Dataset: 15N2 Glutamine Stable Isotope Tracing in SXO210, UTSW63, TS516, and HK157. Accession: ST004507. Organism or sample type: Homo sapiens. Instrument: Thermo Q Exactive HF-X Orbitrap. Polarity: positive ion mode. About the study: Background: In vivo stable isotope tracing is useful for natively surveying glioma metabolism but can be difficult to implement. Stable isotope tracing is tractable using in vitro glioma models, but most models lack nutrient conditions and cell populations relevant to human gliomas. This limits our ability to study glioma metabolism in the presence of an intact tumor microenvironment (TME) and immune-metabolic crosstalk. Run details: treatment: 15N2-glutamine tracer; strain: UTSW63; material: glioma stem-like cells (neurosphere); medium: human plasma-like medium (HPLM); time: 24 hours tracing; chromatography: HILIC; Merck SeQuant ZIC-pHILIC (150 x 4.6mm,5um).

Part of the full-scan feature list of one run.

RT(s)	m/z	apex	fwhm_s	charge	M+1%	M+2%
527	162.034	3.8e4	23	-	-	-
527	235.079	3.7e4	12	-	-	-
527	389.972	3.6e4	9	-	-	-
527	338.340	3.3e4	19	-	-	-
527	329.007	2.3e4	8	-	-	-
528	257.974	1.1e5	8	-	-	-
528	693.039	6.5e4	5	-	-	-
528	616.975	5.6e4	8	-	-	-
528	251.966	5.2e4	6	-	-	-
528	672.939	4.5e4	12	-	-	-
528	677.064	4.3e4	6	-	-	-
528	671.058	4.1e4	6	-	-	-
528	197.053	3.2e4	13	-	-	-
528	124.085	3.2e4	33	-	-	-
528	796.103	2.6e4	6	-	-	-
528	669.073	2.3e4	6	-	-	-
529	235.992	2.5e5	7	-	-	-
529	242.000	7.3e4	8	-	-	-
529	176.091	5.8e4	13	-	-	-
529	401.138	4.9e4	23	-	-	-
529	380.063	4.2e4	9	-	-	-
529	514.084	3.4e4	7	-	-	-
529	403.178	2.8e4	29	-	-	-
529	106.079	2.7e4	6	-	-	-
529	209.058	2.6e4	8	-	-	-
530	550.071	1.4e5	8	1	24	-
530	176.055	1.3e5	6	-	-	-
530	194.102	9.0e4	12	-	-	-
530	304.160	6.1e4	8	-	-	-
530	327.975	5.1e4	7	-	-	-
530	276.154	4.9e4	12	-	-	-
530	277.060	4.8e4	13	-	-	-
530	273.948	4.4e4	5	-	-	-
530	125.107	4.2e4	9	-	-	-
530	334.081	4.1e4	6	-	-	-
530	431.052	3.1e4	5	-	-	-
531	210.133	2.3e5	51	-	-	-
531	528.089	1.9e5	7	-	-	-
531	213.039	1.2e5	8	-	-	-
531	184.063	1.0e5	7	-	-	-
